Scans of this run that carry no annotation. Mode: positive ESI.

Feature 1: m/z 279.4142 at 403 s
113.151 | 11
119.078 | 6
123.105 | 6
125.072 | 24
135.059 | 8
137.054 | 11
145.046 | 19
147.005 | 6
151.103 | 12
153.076 | 13
155.045 | 69
161.089 | 8
165.047 | 7
166.999 | 10
169.010 | 16
177.086 | 34
180.009 | 5
187.138 | 23
191.071 | 18
193.043 | 5
195.117 | 7
197.107 | 7
201.092 | 5
205.023 | 25
207.064 | 72
208.101 | 10
215.145 | 28
219.104 | 21
220.104 | 8
223.104 | 21
224.116 | 8
233.106 | 25
243.085 | 55
259.051 | 6
261.108 | 100
262.072 | 23

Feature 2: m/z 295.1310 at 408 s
109.132 | 18
111.110 | 3
121.101 | 3
123.067 | 3
125.100 | 8
133.095 | 9
137.036 | 11
147.053 | 8
149.102 | 2
153.062 | 3
155.123 | 27
161.163 | 5
163.169 | 2
165.060 | 3
169.042 | 4
171.143 | 3
175.062 | 23
177.146 | 3
183.068 | 3
189.137 | 26
191.130 | 4
193.057 | 20
199.177 | 4
203.099 | 7
207.035 | 4
208.061 | 26
216.022 | 2
217.172 | 17
221.089 | 8
232.960 | 2
243.008 | 2
246.022 | 2
249.107 | 5
263.235 | 2
277.159 | 100
278.157 | 5

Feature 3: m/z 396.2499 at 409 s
119.072 | 3
133.067 | 4
145.092 | 3
150.142 | 5
155.073 | 4
164.183 | 6
165.154 | 4
166.152 | 9
173.084 | 6
178.158 | 3
179.133 | 4
185.121 | 4
193.173 | 3
209.071 | 3
213.083 | 3
227.152 | 11
237.079 | 3
255.109 | 7
255.967 | 3
273.144 | 8
274.105 | 3
290.118 | 3
291.085 | 6
335.097 | 3
350.161 | 5
353.992 | 3
358.147 | 8
360.079 | 6
360.264 | 4
376.245 | 46
377.199 | 24
378.258 | 29
379.270 | 18
380.235 | 5
381.322 | 4
394.285 | 100

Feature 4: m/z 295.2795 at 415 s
107.138 | 9
109.129 | 60
125.115 | 8
133.112 | 4
135.148 | 7
137.075 | 44
139.005 | 8
147.085 | 8
148.178 | 5
151.031 | 4
153.006 | 15
155.076 | 53
156.021 | 4
161.056 | 4
165.125 | 6
167.001 | 7
169.090 | 4
171.012 | 4
175.093 | 14
178.901 | 3
179.131 | 6
189.113 | 13
192.241 | 5
193.098 | 100
194.068 | 4
199.098 | 5
203.040 | 4
207.102 | 25
208.028 | 4
209.110 | 6
217.128 | 11
220.982 | 8
245.146 | 9
263.126 | 35
277.179 | 88
278.143 | 16

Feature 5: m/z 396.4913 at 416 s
121.022 | 16
126.084 | 10
134.178 | 7
135.115 | 11
147.021 | 10
150.103 | 23
155.085 | 22
158.937 | 12
159.086 | 10
172.958 | 10
175.209 | 8
187.178 | 7
201.053 | 9
206.129 | 7
253.053 | 14
269.196 | 38
287.147 | 7
294.897 | 13
303.209 | 9
308.084 | 9
312.178 | 18
323.022 | 9
339.201 | 13
353.109 | 9
354.315 | 13
361.193 | 33
367.241 | 8
374.148 | 22
376.462 | 15
377.253 | 12
378.189 | 33
379.144 | 16
380.132 | 15
380.331 | 19
381.327 | 100
382.397 | 18

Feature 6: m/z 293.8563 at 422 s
107.147 | 8
109.126 | 9
123.124 | 4
125.091 | 15
133.113 | 3
135.107 | 8
137.119 | 27
139.162 | 6
141.124 | 4
149.080 | 3
151.044 | 16
153.079 | 4
155.082 | 17
159.115 | 10
161.091 | 5
163.044 | 8
169.024 | 8
175.084 | 4
177.118 | 13
183.054 | 100
184.102 | 7
187.133 | 8
189.073 | 4
191.035 | 4
193.044 | 8
197.195 | 4
201.134 | 4
205.064 | 17
215.084 | 5
219.061 | 7
221.074 | 12
223.070 | 6
233.064 | 3
243.113 | 6
261.122 | 37
262.090 | 4

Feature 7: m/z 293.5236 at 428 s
105.123 | 2
108.122 | 2
123.086 | 3
125.015 | 6
133.149 | 3
137.048 | 17
151.024 | 14
153.111 | 9
155.078 | 8
157.091 | 2
159.097 | 6
163.188 | 5
167.030 | 3
169.009 | 3
175.072 | 3
177.102 | 5
183.044 | 56
184.017 | 3
187.115 | 5
188.067 | 2
189.087 | 2
193.057 | 8
201.185 | 4
203.020 | 3
205.140 | 8
208.084 | 5
209.092 | 100
210.076 | 11
215.120 | 7
219.088 | 8
221.080 | 8
233.086 | 3
243.143 | 4
261.109 | 26
262.167 | 3
275.138 | 7

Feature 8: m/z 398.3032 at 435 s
126.093 | 16
127.898 | 9
141.053 | 10
143.079 | 12
159.134 | 12
161.118 | 31
170.140 | 9
175.084 | 11
223.023 | 11
228.171 | 10
242.173 | 14
253.137 | 15
255.177 | 10
269.083 | 16
271.153 | 9
295.173 | 16
296.105 | 56
310.027 | 20
334.193 | 13
335.257 | 15
337.125 | 9
350.160 | 31
351.207 | 16
352.197 | 11
360.141 | 41
361.154 | 15
362.226 | 8
368.053 | 9
378.304 | 54
379.252 | 47
380.265 | 34
381.270 | 37
384.679 | 8
389.428 | 9
393.276 | 8
396.254 | 100

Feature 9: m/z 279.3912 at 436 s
109.102 | 30
117.116 | 38
122.990 | 36
125.056 | 43
132.100 | 36
145.123 | 28
149.084 | 24
153.106 | 64
155.026 | 100
159.107 | 36
171.084 | 48
173.080 | 66
179.984 | 91
180.112 | 37
187.170 | 36
189.084 | 32
195.008 | 92
199.119 | 30
205.085 | 26
206.053 | 26
209.145 | 58
230.108 | 27
231.226 | 26
232.993 | 39
238.111 | 32
241.178 | 33
242.056 | 28
245.125 | 27
246.938 | 83
247.984 | 38
249.215 | 60
251.103 | 47
259.222 | 100
260.047 | 84
261.141 | 98
264.928 | 25

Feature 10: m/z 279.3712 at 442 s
118.141 | 22
120.130 | 15
123.135 | 21
133.084 | 33
134.994 | 30
151.043 | 25
164.032 | 31
165.053 | 48
173.088 | 16
179.995 | 56
185.022 | 17
187.209 | 19
188.928 | 17
195.056 | 22
201.053 | 17
202.053 | 24
205.073 | 26
214.180 | 25
218.272 | 25
230.053 | 18
231.084 | 27
233.092 | 18
234.173 | 100
235.179 | 23
236.022 | 29
236.968 | 36
241.177 | 19
242.084 | 21
243.105 | 73
244.866 | 20
249.304 | 18
251.110 | 68
259.191 | 73
260.009 | 50
261.252 | 65
276.898 | 31

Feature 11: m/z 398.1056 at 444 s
117.071 | 6
130.081 | 5
131.096 | 13
149.141 | 10
159.076 | 7
164.141 | 10
166.140 | 23
169.060 | 6
170.062 | 5
173.132 | 7
178.170 | 5
193.097 | 7
204.076 | 8
211.254 | 6
222.142 | 11
224.097 | 6
239.085 | 5
257.132 | 7
282.204 | 12
295.151 | 7
307.953 | 6
311.039 | 7
319.093 | 7
334.189 | 17
350.142 | 5
353.200 | 9
357.161 | 8
360.194 | 20
361.150 | 10
365.131 | 5
370.334 | 6
378.215 | 100
378.883 | 6
379.213 | 39
380.271 | 24
396.280 | 29

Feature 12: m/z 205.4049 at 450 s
107.138 | 15
109.146 | 43
111.146 | 4
121.127 | 32
123.144 | 13
135.158 | 36
147.060 | 3
149.121 | 100
150.183 | 3
163.148 | 19

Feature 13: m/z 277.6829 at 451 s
109.057 | 2
119.145 | 3
137.095 | 2
139.091 | 11
147.079 | 4
165.089 | 3
171.186 | 2
175.051 | 3
179.065 | 4
189.130 | 3
207.052 | 100
208.043 | 22
259.214 | 2

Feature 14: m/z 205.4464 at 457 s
107.093 | 18
111.074 | 6
121.133 | 39
123.138 | 23
133.130 | 14
135.126 | 51
144.130 | 8
145.061 | 2
147.072 | 22
149.116 | 100
161.136 | 6
163.121 | 54
177.150 | 2
186.084 | 5
186.842 | 2
187.960 | 3

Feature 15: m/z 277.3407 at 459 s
118.996 | 3
135.035 | 3
139.070 | 8
145.064 | 4
147.137 | 4
151.084 | 3
159.002 | 5
163.099 | 4
167.021 | 6
169.135 | 3
171.074 | 4
173.197 | 5
175.071 | 5
179.058 | 6
181.032 | 9
189.028 | 8
196.084 | 4
199.158 | 18
200.097 | 4
202.117 | 3
203.212 | 7
207.069 | 100
208.060 | 23
217.034 | 5
221.112 | 5
227.104 | 8
230.153 | 4
231.123 | 3
232.032 | 6
233.095 | 6
245.126 | 17
247.866 | 3
249.085 | 5
257.203 | 12
258.102 | 5
259.180 | 17

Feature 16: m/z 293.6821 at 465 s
107.122 | 13
113.132 | 5
123.089 | 7
125.166 | 21
133.117 | 6
135.180 | 5
139.062 | 26
145.092 | 9
151.133 | 4
157.096 | 5
163.106 | 8
167.024 | 24
169.082 | 100
170.118 | 5
175.136 | 5
181.111 | 20
183.044 | 16
187.098 | 6
189.115 | 21
191.130 | 6
197.118 | 13
203.085 | 7
205.097 | 10
207.019 | 9
209.058 | 5
215.097 | 7
217.092 | 5
219.103 | 13
221.104 | 64
222.115 | 7
233.151 | 12
243.065 | 13
251.171 | 13
257.156 | 13
275.112 | 30
276.111 | 4

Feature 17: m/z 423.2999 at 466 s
241.145 | 6
265.140 | 8
275.233 | 6
277.141 | 6
281.137 | 11
283.163 | 10
291.149 | 8
293.153 | 8
295.196 | 6
299.152 | 11
307.173 | 10
309.148 | 8
311.160 | 7
317.144 | 8
319.149 | 5
323.218 | 9
324.212 | 5
325.182 | 10
327.191 | 32
328.183 | 7
335.184 | 23
341.174 | 32
342.180 | 13
347.204 | 6
349.174 | 6
353.165 | 100
354.179 | 21
363.278 | 9
365.270 | 11
377.227 | 7
381.211 | 7
387.249 | 10
403.255 | 14
404.256 | 12
405.231 | 75
406.205 | 19

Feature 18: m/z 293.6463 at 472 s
123.126 | 14
137.183 | 10
139.032 | 39
149.099 | 12
151.132 | 10
161.103 | 15
163.078 | 18
167.054 | 36
169.100 | 100
173.165 | 21
175.135 | 23
177.138 | 13
179.071 | 12
181.077 | 22
183.047 | 37
189.079 | 21
191.109 | 12
193.107 | 23
203.118 | 19
204.148 | 12
205.204 | 10
207.090 | 11
209.095 | 11
215.135 | 11
219.063 | 18
221.080 | 82
222.184 | 13
233.069 | 22
243.127 | 29
248.030 | 18
251.066 | 28
257.166 | 55
261.092 | 12
263.116 | 10
275.140 | 79
276.195 | 11

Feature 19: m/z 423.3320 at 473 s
195.113 | 7
197.102 | 8
207.112 | 8
213.164 | 7
215.095 | 17
233.172 | 11
241.115 | 7
247.148 | 9
251.131 | 7
263.071 | 8
265.206 | 16
266.164 | 9
267.137 | 15
281.155 | 11
283.137 | 11
289.171 | 7
291.164 | 8
305.175 | 8
307.148 | 22
309.149 | 9
317.137 | 7
318.232 | 7
323.203 | 17
325.144 | 14
335.187 | 10
347.148 | 9
351.207 | 8
353.175 | 20
377.215 | 8
385.204 | 13
387.230 | 21
395.329 | 7
403.242 | 75
404.215 | 30
405.252 | 100
406.241 | 20

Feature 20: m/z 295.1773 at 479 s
107.123 | 4
110.144 | 4
111.082 | 4
119.088 | 6
123.146 | 5
125.103 | 9
133.023 | 5
137.140 | 18
139.070 | 4
141.045 | 26
142.069 | 3
147.090 | 12
153.032 | 8
155.102 | 5
161.140 | 15
163.084 | 5
165.058 | 6
167.126 | 8
169.034 | 26
171.104 | 4
175.061 | 8
179.017 | 4
182.994 | 5
184.051 | 100
185.062 | 60
187.147 | 7
189.168 | 28
199.123 | 11
203.127 | 4
207.070 | 32
209.081 | 5
217.156 | 6
221.137 | 6
248.095 | 5
275.123 | 13
277.232 | 14

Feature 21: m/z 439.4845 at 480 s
163.109 | 5
165.120 | 7
209.172 | 6
213.061 | 5
215.150 | 6
225.092 | 5
231.065 | 5
239.164 | 6
263.124 | 6
265.176 | 8
267.160 | 29
268.104 | 7
275.094 | 6
283.108 | 15
284.169 | 14
285.144 | 55
286.146 | 11
291.122 | 7
309.157 | 7
323.210 | 12
333.152 | 7
339.159 | 7
353.162 | 7
365.223 | 6
369.154 | 6
387.077 | 5
392.176 | 5
393.206 | 9
402.231 | 7
403.231 | 27
404.248 | 13
405.232 | 8
420.262 | 28
421.242 | 100
422.268 | 33
423.248 | 37

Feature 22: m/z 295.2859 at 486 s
109.131 | 63
111.135 | 19
119.107 | 27
121.118 | 11
123.129 | 12
125.084 | 21
133.062 | 22
137.072 | 25
139.020 | 12
141.045 | 18
147.146 | 31
151.057 | 16
153.107 | 11
157.081 | 19
161.146 | 40
167.083 | 12
169.024 | 35
171.091 | 16
175.015 | 23
181.103 | 83
183.038 | 12
184.053 | 100
185.059 | 42
189.143 | 46
193.072 | 13
199.085 | 38
203.057 | 14
207.078 | 23
209.032 | 15
217.275 | 18
221.143 | 23
224.121 | 21
248.028 | 12
275.124 | 32
277.150 | 66
278.145 | 13

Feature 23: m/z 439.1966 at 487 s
159.121 | 8
165.092 | 8
179.164 | 10
185.053 | 9
187.092 | 8
211.105 | 14
229.135 | 7
253.139 | 9
257.030 | 8
263.115 | 14
267.153 | 13
279.172 | 17
281.131 | 12
283.164 | 15
285.172 | 14
289.118 | 7
339.160 | 9
345.178 | 9
351.219 | 7
353.137 | 18
354.123 | 8
363.209 | 14
367.072 | 11
373.233 | 10
381.194 | 12
383.175 | 13
391.213 | 25
393.273 | 8
401.222 | 46
402.201 | 17
403.228 | 32
411.282 | 7
419.225 | 90
420.202 | 25
421.230 | 100
422.254 | 32

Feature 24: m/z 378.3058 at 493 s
145.087 | 2
172.144 | 4
185.128 | 5
187.105 | 2
189.147 | 3
197.097 | 2
211.114 | 6
213.259 | 4
215.113 | 3
229.152 | 10
230.124 | 2
231.158 | 5
239.100 | 7
247.154 | 2
257.135 | 18
314.214 | 3
316.264 | 5
342.220 | 29
343.236 | 7
360.205 | 100
361.182 | 17

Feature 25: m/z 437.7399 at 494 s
207.134 | 10
239.131 | 9
241.079 | 10
243.145 | 9
255.088 | 8
263.135 | 8
265.164 | 22
267.171 | 17
279.066 | 9
281.068 | 9
283.094 | 11
284.155 | 13
285.123 | 13
289.050 | 13
299.148 | 7
305.119 | 9
307.103 | 11
319.133 | 13
321.132 | 11
323.075 | 8
325.077 | 47
326.042 | 14
333.091 | 10
337.173 | 13
339.169 | 33
340.166 | 13
351.156 | 8
377.262 | 9
391.205 | 18
393.191 | 15
401.212 | 21
403.255 | 26
418.118 | 9
419.244 | 100
420.245 | 31
421.220 | 80

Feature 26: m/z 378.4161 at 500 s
145.088 | 4
159.127 | 4
161.129 | 3
201.137 | 4
203.169 | 4
211.168 | 5
213.175 | 3
229.130 | 9
231.164 | 8
239.121 | 3
247.107 | 3
257.143 | 8
293.172 | 2
294.952 | 2
314.239 | 3
332.232 | 34
333.268 | 9
342.216 | 18
343.223 | 3
360.222 | 100
361.233 | 28

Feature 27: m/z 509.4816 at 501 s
203.026 | 41
204.108 | 4
261.177 | 3
329.229 | 100
330.273 | 19
331.192 | 3
347.214 | 99
348.149 | 14
463.185 | 3
473.321 | 3
489.311 | 2
490.155 | 6
491.149 | 9
492.146 | 3

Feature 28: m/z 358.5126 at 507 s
140.058 | 3
148.093 | 2
161.032 | 3
166.088 | 3
176.074 | 2
194.147 | 4
205.152 | 3
206.114 | 16
212.043 | 2
222.121 | 4
230.093 | 7
234.091 | 3
244.117 | 4
246.129 | 3
253.128 | 4
256.077 | 3
258.080 | 2
261.951 | 2
270.084 | 4
271.145 | 3
272.162 | 2
284.140 | 9
298.150 | 16
299.184 | 3
302.205 | 3
316.110 | 9
330.224 | 44
331.182 | 14
340.192 | 100
341.189 | 27

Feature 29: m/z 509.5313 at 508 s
202.997 | 43
313.188 | 15
329.201 | 68
346.245 | 35
347.232 | 100
348.180 | 14
349.245 | 12
375.121 | 12
378.243 | 18
397.120 | 14
401.158 | 12
410.213 | 14
427.314 | 18
428.083 | 25
430.205 | 13
447.090 | 14
448.212 | 17
450.219 | 16
451.202 | 13
455.294 | 26
462.018 | 21
463.127 | 19
464.138 | 27
467.209 | 14
472.172 | 17
473.289 | 22
474.049 | 16
475.201 | 45
477.123 | 14
480.349 | 14
482.084 | 14
490.263 | 36
491.119 | 72
492.048 | 55
492.294 | 39
493.131 | 67

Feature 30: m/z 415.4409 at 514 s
117.100 | 3
119.106 | 100
120.106 | 10
127.040 | 8
133.095 | 15
134.103 | 5
151.044 | 4
246.979 | 6
259.063 | 6
277.117 | 13
279.093 | 7
295.044 | 28
296.071 | 3
397.174 | 12
398.109 | 3

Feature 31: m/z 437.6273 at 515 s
149.086 | 9
159.060 | 5
165.074 | 9
189.105 | 9
207.130 | 7
230.142 | 5
239.138 | 8
243.075 | 10
259.114 | 7
265.148 | 10
267.149 | 5
281.129 | 6
282.177 | 5
283.139 | 21
284.126 | 7
289.157 | 8
291.170 | 7
299.111 | 5
303.047 | 100
304.070 | 14
305.109 | 5
307.230 | 9
317.141 | 16
325.075 | 7
343.678 | 5
384.208 | 4
391.319 | 5
401.060 | 7
402.211 | 6
403.353 | 8
407.113 | 13
408.165 | 5
418.228 | 8
419.234 | 36
420.209 | 13
421.326 | 19

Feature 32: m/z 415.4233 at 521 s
115.143 | 2
117.103 | 3
119.114 | 100
120.112 | 9
127.008 | 6
133.050 | 14
151.072 | 7
246.765 | 2
247.044 | 4
259.029 | 2
277.053 | 7
279.096 | 7
295.075 | 22
296.090 | 3
395.224 | 3
397.151 | 13
398.218 | 4

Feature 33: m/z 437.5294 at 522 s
161.093 | 22
165.136 | 35
189.043 | 12
207.068 | 11
213.123 | 10
215.049 | 10
227.117 | 11
239.086 | 8
263.062 | 9
265.147 | 14
279.219 | 14
283.120 | 30
284.184 | 11
287.220 | 13
297.191 | 9
303.084 | 63
304.024 | 13
309.120 | 9
321.108 | 9
323.139 | 13
325.129 | 11
337.136 | 8
339.165 | 11
351.173 | 14
355.206 | 14
361.286 | 8
367.141 | 9
390.233 | 8
393.143 | 8
400.318 | 10
401.266 | 24
402.182 | 16
403.280 | 19
419.229 | 100
420.191 | 29
421.210 | 94

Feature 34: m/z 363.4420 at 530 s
133.101 | 20
135.021 | 19
152.053 | 18
175.114 | 24
189.116 | 15
224.154 | 21
224.928 | 27
239.072 | 22
252.147 | 26
255.928 | 18
259.014 | 28
259.993 | 20
263.134 | 16
264.161 | 27
265.176 | 25
271.178 | 19
275.115 | 14
281.147 | 19
289.753 | 15
292.171 | 20
313.178 | 35
315.991 | 15
327.260 | 19
336.334 | 15
337.904 | 25
340.212 | 15
342.807 | 36
344.328 | 93
345.091 | 100
346.229 | 68
347.255 | 30
352.242 | 28
360.679 | 27

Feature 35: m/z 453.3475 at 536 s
158.022 | 3
172.063 | 3
173.152 | 3
175.124 | 8
187.106 | 79
188.152 | 20
189.094 | 3
197.077 | 11
199.120 | 6
201.126 | 6
211.106 | 4
212.083 | 47
213.127 | 9
214.069 | 9
225.081 | 9
226.087 | 20
227.155 | 23
228.146 | 3
239.087 | 3
283.147 | 3
296.153 | 3
297.172 | 11
310.154 | 3
313.022 | 3
325.200 | 3
337.149 | 3
341.163 | 4
347.308 | 2
355.207 | 100
356.203 | 21
357.254 | 5
368.160 | 3
382.112 | 3
435.303 | 10
436.377 | 3
437.255 | 3

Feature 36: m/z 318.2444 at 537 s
120.059 | 3
197.091 | 2
199.022 | 2
264.246 | 5
265.253 | 10
270.283 | 15
282.263 | 64
283.299 | 21
300.273 | 100
300.998 | 3
301.288 | 18

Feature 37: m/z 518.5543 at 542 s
184.045 | 100
185.101 | 5
500.273 | 80
501.289 | 20
502.211 | 2

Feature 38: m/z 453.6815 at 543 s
163.045 | 7
175.124 | 100
176.109 | 17
183.140 | 6
184.061 | 9
187.121 | 75
188.130 | 30
197.021 | 14
212.078 | 24
213.145 | 20
214.180 | 11
215.178 | 7
225.179 | 8
226.119 | 21
227.146 | 22
279.254 | 8
295.046 | 7
297.145 | 11
299.134 | 11
325.269 | 9
337.174 | 7
355.220 | 98
356.164 | 41
379.067 | 8
389.245 | 8
391.299 | 7
407.259 | 17
409.276 | 8
417.108 | 13
417.449 | 7
419.124 | 7
424.167 | 7
434.182 | 18
435.227 | 53
436.361 | 38
437.239 | 46

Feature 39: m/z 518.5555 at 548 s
184.082 | 75
185.081 | 5
500.276 | 100
501.270 | 28
502.217 | 4

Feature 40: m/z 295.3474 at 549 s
109.077 | 15
123.022 | 15
125.083 | 19
132.985 | 10
135.111 | 16
137.082 | 63
139.099 | 9
140.092 | 8
144.110 | 7
147.121 | 11
149.075 | 8
151.099 | 76
153.047 | 26
155.049 | 49
161.099 | 24
165.070 | 100
167.067 | 59
169.132 | 18
175.115 | 43
179.074 | 30
181.061 | 53
183.068 | 44
189.111 | 16
193.049 | 67
203.090 | 9
205.125 | 9
207.121 | 74
217.118 | 40
221.067 | 24
235.157 | 16
249.170 | 10
263.196 | 28
275.178 | 9
276.242 | 9
277.106 | 56
278.277 | 8

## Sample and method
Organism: Fungi
Acquired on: amaZon X
Preparation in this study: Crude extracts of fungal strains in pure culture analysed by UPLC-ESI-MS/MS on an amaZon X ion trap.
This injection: setting: root endosphere isolate; method: UPLC-ESI-MS/MS, amaZon X; material: crude extract of pure fungal culture
Data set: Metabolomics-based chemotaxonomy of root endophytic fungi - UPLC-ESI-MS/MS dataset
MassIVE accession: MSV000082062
